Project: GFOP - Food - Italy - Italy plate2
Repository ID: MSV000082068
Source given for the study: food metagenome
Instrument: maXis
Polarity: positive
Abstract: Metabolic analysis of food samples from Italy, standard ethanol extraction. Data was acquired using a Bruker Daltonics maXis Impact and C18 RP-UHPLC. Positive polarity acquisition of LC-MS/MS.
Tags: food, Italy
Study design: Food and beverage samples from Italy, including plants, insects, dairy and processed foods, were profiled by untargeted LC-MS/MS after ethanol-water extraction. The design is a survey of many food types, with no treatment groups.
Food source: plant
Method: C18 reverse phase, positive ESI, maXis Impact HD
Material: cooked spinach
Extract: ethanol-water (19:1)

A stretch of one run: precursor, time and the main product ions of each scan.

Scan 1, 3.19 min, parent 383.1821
m/z 110.0601 I 8
m/z 126.0543 I 8
m/z 136.0733 I 25
m/z 164.0703 I 100
m/z 165.0733 I 13
m/z 182.0800 I 30
m/z 183.0853 I 4

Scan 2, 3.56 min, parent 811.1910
m/z 333.0595 I 2
m/z 347.0976 I 5
m/z 355.0324 I 2
m/z 414.0830 I 3
m/z 479.1360 I 51
m/z 480.1400 I 12
m/z 811.1920 I 100

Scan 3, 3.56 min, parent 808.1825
m/z 133.0523 I 8
m/z 347.0931 I 23
m/z 479.1373 I 100
m/z 480.1408 I 18

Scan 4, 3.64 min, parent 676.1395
m/z 333.0581 I 17
m/z 347.0950 I 100
m/z 348.0656 I 6
m/z 348.0979 I 10
m/z 354.0365 I 7
m/z 355.0444 I 12
m/z 356.0486 I 8
m/z 517.0921 I 8

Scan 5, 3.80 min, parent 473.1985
m/z 203.0522 I 7
m/z 249.1426 I 8
m/z 293.1371 I 10
m/z 301.1778 I 5
m/z 311.1458 I 72
m/z 312.1507 I 11
m/z 411.1981 I 5
m/z 473.2005 I 100

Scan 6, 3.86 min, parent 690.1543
m/z 203.0504 I 4
m/z 347.0933 I 100
m/z 348.0931 I 8
m/z 353.0259 I 5
m/z 368.0559 I 6
m/z 369.0585 I 8

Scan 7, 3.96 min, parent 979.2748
m/z 127.0374 I 3
m/z 145.0290 I 3
m/z 177.0532 I 100
m/z 178.0582 I 11
m/z 195.0635 I 5
m/z 261.0781 I 3
m/z 321.0981 I 17
m/z 322.1009 I 2
m/z 339.1072 I 45
m/z 340.1119 I 10
m/z 347.0766 I 62
m/z 348.0786 I 12

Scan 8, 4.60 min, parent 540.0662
m/z 330.0378 I 28
m/z 331.0458 I 7
m/z 345.0613 I 100
m/z 346.0663 I 20
m/z 347.0651 I 8
m/z 361.0898 I 6
m/z 367.0439 I 40
m/z 368.0438 I 8
m/z 401.0161 I 10
m/z 419.0291 I 37
m/z 420.0324 I 8
m/z 437.0373 I 56
m/z 438.0437 I 14
m/z 521.0988 I 4

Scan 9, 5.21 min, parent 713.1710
m/z 177.0547 I 7
m/z 260.0667 I 24
m/z 261.0730 I 6
m/z 335.0757 I 3
m/z 346.0708 I 4
m/z 353.0845 I 4
m/z 361.0917 I 100
m/z 362.0952 I 22
m/z 363.0948 I 2

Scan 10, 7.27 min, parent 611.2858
m/z 465.2251 I 2
m/z 466.2340 I 2
m/z 494.2678 I 4
m/z 523.2424 I 2
m/z 537.2556 I 3
m/z 538.2551 I 22
m/z 539.2577 I 5
m/z 551.2692 I 3
m/z 565.2876 I 6
m/z 567.2966 I 20
m/z 568.3027 I 8
m/z 569.2922 I 3
m/z 609.2744 I 2
m/z 611.2876 I 100

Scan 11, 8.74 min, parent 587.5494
m/z 485.2270 I 7
m/z 504.3440 I 5
m/z 529.2232 I 9
m/z 530.2255 I 5
m/z 531.2361 I 7
m/z 558.0132 I 4
m/z 587.5502 I 100

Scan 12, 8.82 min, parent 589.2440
m/z 431.1829 I 2
m/z 447.2157 I 4
m/z 459.2186 I 4
m/z 460.2233 I 14
m/z 461.2335 I 9
m/z 487.2464 I 3
m/z 492.2494 I 5
m/z 505.2224 I 12
m/z 520.2420 I 3
m/z 530.2331 I 3
m/z 533.2540 I 100
m/z 534.2555 I 15
m/z 547.2639 I 3
m/z 561.2578 I 3
m/z 564.2357 I 8
m/z 565.2807 I 7
m/z 587.5494 I 42
m/z 589.2448 I 27

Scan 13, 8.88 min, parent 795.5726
m/z 146.9814 I 30
m/z 184.0731 I 100
m/z 185.0789 I 7
m/z 196.0726 I 13
m/z 504.3483 I 7
m/z 577.5172 I 12
m/z 599.5026 I 12
m/z 600.5027 I 5
m/z 603.5359 I 16
m/z 604.5328 I 6
m/z 625.5151 I 20
m/z 626.5195 I 8
m/z 723.4934 I 10
m/z 749.5123 I 20
m/z 750.5195 I 11
m/z 782.5676 I 23
m/z 783.5679 I 11
m/z 786.6024 I 22

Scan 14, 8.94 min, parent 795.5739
m/z 146.9817 I 25
m/z 184.0723 I 100
m/z 185.0743 I 9
m/z 196.0719 I 27
m/z 504.3472 I 4
m/z 599.5016 I 7
m/z 603.5355 I 7
m/z 604.5377 I 4
m/z 625.5130 I 14
m/z 626.5230 I 8
m/z 723.4966 I 8
m/z 749.5126 I 16
m/z 750.5172 I 10
m/z 751.5402 I 4
m/z 782.5724 I 16
m/z 783.5804 I 5
m/z 786.5964 I 16
m/z 787.5961 I 8

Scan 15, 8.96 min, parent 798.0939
m/z 146.9816 I 16
m/z 184.0723 I 100
m/z 185.0747 I 4
m/z 196.0732 I 26
m/z 504.3482 I 8
m/z 505.3446 I 4
m/z 577.5156 I 3
m/z 599.4964 I 4
m/z 603.5376 I 7
m/z 625.5158 I 14
m/z 626.5204 I 4
m/z 723.4904 I 6
m/z 749.5118 I 14
m/z 750.5095 I 7
m/z 782.5598 I 5
m/z 783.5723 I 5
m/z 786.6042 I 16
m/z 787.6039 I 8

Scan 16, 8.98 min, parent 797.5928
m/z 146.9813 I 27
m/z 184.0727 I 100
m/z 185.0781 I 4
m/z 196.0724 I 28
m/z 504.3459 I 13
m/z 577.5237 I 3
m/z 603.5344 I 9
m/z 604.5322 I 6
m/z 625.5178 I 14
m/z 626.5212 I 6
m/z 723.4871 I 5
m/z 749.5097 I 16
m/z 750.5159 I 6
m/z 782.5688 I 9
m/z 783.5685 I 5
m/z 786.5991 I 16
m/z 787.6005 I 9
m/z 788.6038 I 3

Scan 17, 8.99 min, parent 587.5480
m/z 184.0727 I 3
m/z 504.3445 I 5
m/z 587.5482 I 100

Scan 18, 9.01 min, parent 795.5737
m/z 98.0985 I 3
m/z 146.9800 I 22
m/z 184.0725 I 100
m/z 185.0765 I 5
m/z 196.0715 I 25
m/z 599.4980 I 5
m/z 603.5327 I 11
m/z 604.5449 I 5
m/z 625.5203 I 16
m/z 626.5204 I 6
m/z 723.4896 I 4
m/z 724.4973 I 3
m/z 749.5100 I 18
m/z 750.5106 I 9
m/z 782.5667 I 8
m/z 783.5670 I 5
m/z 786.5994 I 14
m/z 787.6122 I 8

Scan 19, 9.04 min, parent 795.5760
m/z 86.0968 I 5
m/z 146.9800 I 32
m/z 184.0719 I 100
m/z 185.0741 I 5
m/z 196.0715 I 36
m/z 467.2561 I 4
m/z 599.4989 I 5
m/z 603.5340 I 9
m/z 604.5365 I 5
m/z 625.5132 I 17
m/z 626.5179 I 9
m/z 723.4843 I 5
m/z 749.5118 I 21
m/z 750.5132 I 6
m/z 782.5657 I 6
m/z 783.5760 I 4
m/z 786.5983 I 13
m/z 787.6162 I 5

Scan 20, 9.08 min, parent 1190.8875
m/z 146.9796 I 18
m/z 184.0724 I 90
m/z 185.0762 I 5
m/z 198.0881 I 3
m/z 603.5371 I 6
m/z 625.5157 I 12
m/z 626.5182 I 4
m/z 723.4890 I 4
m/z 749.5088 I 17
m/z 750.5154 I 10
m/z 782.5704 I 16
m/z 783.5715 I 12
m/z 786.6007 I 40
m/z 787.6110 I 25
m/z 788.6039 I 4
m/z 808.5825 I 100
m/z 809.5890 I 42
m/z 810.5891 I 13

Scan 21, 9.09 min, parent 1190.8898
m/z 146.9793 I 17
m/z 184.0723 I 100
m/z 185.0750 I 5
m/z 599.5035 I 4
m/z 603.5355 I 7
m/z 625.5193 I 12
m/z 626.5204 I 7
m/z 723.4958 I 5
m/z 749.5110 I 26
m/z 750.5178 I 11
m/z 782.5676 I 17
m/z 783.5717 I 7
m/z 786.6053 I 44
m/z 787.6030 I 18
m/z 788.6101 I 5
m/z 808.5834 I 100
m/z 809.5880 I 40
m/z 810.5886 I 12

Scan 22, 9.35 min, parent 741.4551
m/z 95.0847 I 3
m/z 109.1017 I 3
m/z 121.1011 I 4
m/z 135.1153 I 4
m/z 184.0747 I 4
m/z 247.2391 I 5
m/z 265.2526 I 11
m/z 306.2778 I 5
m/z 308.2939 I 14
m/z 339.2881 I 6
m/z 491.2613 I 4
m/z 599.5078 I 4
m/z 603.5344 I 100
m/z 604.5370 I 34
m/z 741.4555 I 36

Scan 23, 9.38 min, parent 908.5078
m/z 104.1088 I 3
m/z 184.0744 I 5
m/z 270.0049 I 3
m/z 303.9882 I 9
m/z 305.9808 I 100
m/z 306.9812 I 23
m/z 504.3529 I 3
m/z 603.5344 I 6
m/z 786.6046 I 3
m/z 808.5815 I 4
m/z 906.5103 I 4
m/z 908.5110 I 52

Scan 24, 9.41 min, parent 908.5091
m/z 104.1058 I 8
m/z 184.0724 I 9
m/z 305.9801 I 100
m/z 306.9812 I 21
m/z 307.9821 I 4
m/z 309.2801 I 3
m/z 603.5309 I 3
m/z 604.5403 I 4
m/z 787.6135 I 5
m/z 808.5840 I 4
m/z 906.5113 I 3
m/z 908.5092 I 63

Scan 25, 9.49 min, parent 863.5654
m/z 184.0726 I 3
m/z 247.2381 I 4
m/z 262.0502 I 8
m/z 265.2497 I 7
m/z 268.0032 I 4
m/z 283.0171 I 8
m/z 283.9967 I 8
m/z 339.2913 I 5
m/z 577.5273 I 5
m/z 578.5283 I 4
m/z 603.5363 I 100
m/z 604.5385 I 50
m/z 605.5432 I 7
m/z 625.5111 I 4
m/z 749.5052 I 5
m/z 808.5858 I 18

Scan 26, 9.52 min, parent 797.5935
m/z 86.0949 I 3
m/z 146.9796 I 19
m/z 184.0728 I 100
m/z 185.0745 I 4
m/z 196.0726 I 86
m/z 197.0739 I 3
m/z 504.3441 I 4
m/z 603.5353 I 4
m/z 604.5421 I 5
m/z 625.5201 I 12
m/z 626.5245 I 5
m/z 749.5082 I 10
m/z 750.5154 I 9
m/z 751.5251 I 2
m/z 782.5654 I 3
m/z 786.5993 I 12
m/z 787.6070 I 8
m/z 788.6074 I 5

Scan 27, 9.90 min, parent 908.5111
m/z 104.1072 I 3
m/z 303.9821 I 4
m/z 305.9801 I 100
m/z 306.9825 I 17
m/z 307.9791 I 4
m/z 603.5208 I 3
m/z 906.5035 I 3
m/z 908.5102 I 41

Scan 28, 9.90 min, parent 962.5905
m/z 184.0733 I 2
m/z 337.2714 I 1
m/z 681.3457 I 7
m/z 682.3497 I 2
m/z 683.3610 I 6
m/z 684.3691 I 2
m/z 799.5384 I 2
m/z 808.5878 I 1
m/z 960.5842 I 3
m/z 962.5910 I 100

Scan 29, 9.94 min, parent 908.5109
m/z 104.1061 I 4
m/z 303.9814 I 5
m/z 305.9796 I 100
m/z 306.9822 I 17
m/z 307.9831 I 5
m/z 603.5322 I 4
m/z 908.5082 I 49

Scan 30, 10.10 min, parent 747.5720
m/z 95.0837 I 4
m/z 109.1005 I 3
m/z 111.1155 I 3
m/z 135.1150 I 4
m/z 195.0026 I 3
m/z 247.2419 I 4
m/z 265.2502 I 8
m/z 267.2697 I 4
m/z 308.2936 I 7
m/z 339.2879 I 6
m/z 577.5198 I 31
m/z 578.5256 I 9
m/z 602.5208 I 7
m/z 603.5300 I 34
m/z 604.5349 I 14
m/z 605.5504 I 100
m/z 606.5539 I 48
m/z 607.5612 I 10

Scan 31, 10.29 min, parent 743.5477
m/z 109.0996 I 5
m/z 121.0997 I 6
m/z 123.1140 I 4
m/z 135.1157 I 5
m/z 195.0022 I 5
m/z 263.2405 I 6
m/z 265.2512 I 11
m/z 308.2955 I 14
m/z 337.2759 I 4
m/z 339.2893 I 8
m/z 598.4907 I 4
m/z 599.4954 I 11
m/z 601.5202 I 100
m/z 602.5227 I 39
m/z 603.5299 I 21
m/z 604.5381 I 8
m/z 605.5509 I 69
m/z 606.5530 I 22

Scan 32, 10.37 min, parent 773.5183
m/z 184.0723 I 44
m/z 185.0772 I 1
m/z 195.0017 I 10
m/z 196.0741 I 1
m/z 335.2575 I 1
m/z 493.2762 I 5
m/z 494.2804 I 2
m/z 495.2917 I 3
m/z 519.2923 I 5
m/z 520.2950 I 1
m/z 521.3069 I 4
m/z 577.5242 I 2
m/z 603.5364 I 3
m/z 604.5361 I 1
m/z 631.5643 I 2
m/z 632.5748 I 1
m/z 771.5188 I 2
m/z 773.5197 I 100

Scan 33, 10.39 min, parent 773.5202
m/z 184.0725 I 38
m/z 195.0022 I 8
m/z 335.2582 I 1
m/z 337.2680 I 1
m/z 493.2778 I 4
m/z 494.2804 I 1
m/z 495.2914 I 5
m/z 496.2947 I 1
m/z 519.2948 I 7
m/z 520.2997 I 2
m/z 521.3092 I 2
m/z 577.5160 I 2
m/z 603.5380 I 4
m/z 604.5328 I 2
m/z 631.5643 I 2
m/z 632.5709 I 1
m/z 771.5181 I 2
m/z 773.5193 I 100

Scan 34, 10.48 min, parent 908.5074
m/z 104.1057 I 2
m/z 286.9878 I 3
m/z 303.9864 I 5
m/z 305.9798 I 100
m/z 306.9807 I 20
m/z 307.9804 I 4
m/z 603.5388 I 3
m/z 906.5178 I 3
m/z 908.5105 I 62

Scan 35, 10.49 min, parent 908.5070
m/z 289.9857 I 3
m/z 303.9857 I 5
m/z 305.9799 I 100
m/z 306.9820 I 18
m/z 307.9853 I 5
m/z 603.5358 I 4
m/z 906.5062 I 4
m/z 908.5097 I 40

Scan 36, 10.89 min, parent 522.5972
m/z 151.0738 I 9
m/z 522.5967 I 100

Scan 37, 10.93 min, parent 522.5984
m/z 298.3463 I 4
m/z 522.5989 I 100

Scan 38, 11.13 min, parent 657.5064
m/z 331.2687 I 3
m/z 657.5077 I 100

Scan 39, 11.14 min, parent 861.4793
m/z 283.0146 I 2
m/z 583.2513 I 10
m/z 601.5173 I 7
m/z 605.2354 I 6
m/z 859.4576 I 4
m/z 861.4776 I 100

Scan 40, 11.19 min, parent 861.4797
m/z 283.0211 I 3
m/z 583.2538 I 7
m/z 601.5170 I 4
m/z 603.5288 I 3
m/z 605.2375 I 5
m/z 606.2476 I 2
m/z 803.5707 I 4
m/z 859.4547 I 4
m/z 861.4775 I 100

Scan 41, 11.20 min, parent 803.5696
m/z 86.0952 I 4
m/z 146.9796 I 19
m/z 339.2859 I 4
m/z 521.3073 I 11
m/z 522.3122 I 6
m/z 523.3309 I 7
m/z 524.3324 I 4
m/z 603.5367 I 7
m/z 625.5204 I 19
m/z 637.4849 I 4
m/z 749.5082 I 21
m/z 750.5111 I 4
m/z 800.5177 I 4
m/z 801.5214 I 4
m/z 803.5627 I 100

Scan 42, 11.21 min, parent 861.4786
m/z 270.9826 I 2
m/z 283.0190 I 2
m/z 577.5182 I 2
m/z 583.2522 I 10
m/z 584.2623 I 3
m/z 601.5181 I 6
m/z 603.5289 I 2
m/z 605.2374 I 5
m/z 606.2378 I 4
m/z 803.5763 I 2
m/z 859.4668 I 3
m/z 861.4791 I 100

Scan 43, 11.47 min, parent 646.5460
m/z 339.2897 I 15
m/z 646.5479 I 100

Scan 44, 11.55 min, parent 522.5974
m/z 268.2621 I 6
m/z 299.3065 I 6
m/z 522.5981 I 100

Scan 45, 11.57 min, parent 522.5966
m/z 268.2626 I 9
m/z 282.2778 I 5
m/z 522.5985 I 100

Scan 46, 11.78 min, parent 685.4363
m/z 683.4664 I 1
m/z 685.4374 I 100

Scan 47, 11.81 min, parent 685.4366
m/z 685.4368 I 100

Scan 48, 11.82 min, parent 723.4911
m/z 120.9659 I 2
m/z 495.2651 I 7
m/z 496.2697 I 4
m/z 551.3282 I 12
m/z 552.3275 I 4
m/z 603.5309 I 14
m/z 604.5453 I 4
m/z 607.3960 I 13
m/z 608.3949 I 6
m/z 625.5195 I 9
m/z 626.5277 I 6
m/z 663.4578 I 6
m/z 664.4554 I 4
m/z 685.4353 I 100
m/z 686.4396 I 39
m/z 687.4467 I 3
m/z 723.4925 I 7

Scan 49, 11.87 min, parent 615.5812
m/z 613.4337 I 13
m/z 615.5825 I 100

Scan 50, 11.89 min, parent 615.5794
m/z 612.3276 I 2
m/z 613.3539 I 2
m/z 613.4302 I 12
m/z 615.5807 I 100

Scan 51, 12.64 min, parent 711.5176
m/z 327.2301 I 4
m/z 643.5289 I 100
m/z 644.5307 I 55
m/z 645.5328 I 11
m/z 647.5562 I 4

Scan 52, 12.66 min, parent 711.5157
m/z 90.9765 I 3
m/z 327.2303 I 3
m/z 643.4611 I 3
m/z 643.5299 I 100
m/z 644.5341 I 49
m/z 645.5330 I 12
m/z 646.5334 I 3
m/z 647.5556 I 4

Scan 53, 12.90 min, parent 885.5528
m/z 283.0201 I 2
m/z 533.2222 I 2
m/z 546.2245 I 3
m/z 547.2349 I 53
m/z 548.2388 I 20
m/z 549.2382 I 3
m/z 579.2615 I 6
m/z 580.2603 I 3
m/z 605.2438 I 3
m/z 606.2477 I 22
m/z 607.2559 I 100
m/z 608.2603 I 30
m/z 609.2615 I 6
m/z 857.5648 I 5
m/z 858.5674 I 4
m/z 882.6044 I 2
m/z 883.5770 I 2
m/z 885.5569 I 72

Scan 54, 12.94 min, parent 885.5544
m/z 545.2149 I 4
m/z 547.2340 I 65
m/z 548.2382 I 21
m/z 549.2427 I 4
m/z 579.2624 I 7
m/z 605.2374 I 3
m/z 606.2486 I 23
m/z 607.2552 I 100
m/z 608.2578 I 37
m/z 609.2612 I 7
m/z 857.5602 I 3
m/z 858.5645 I 4
m/z 885.5541 I 60
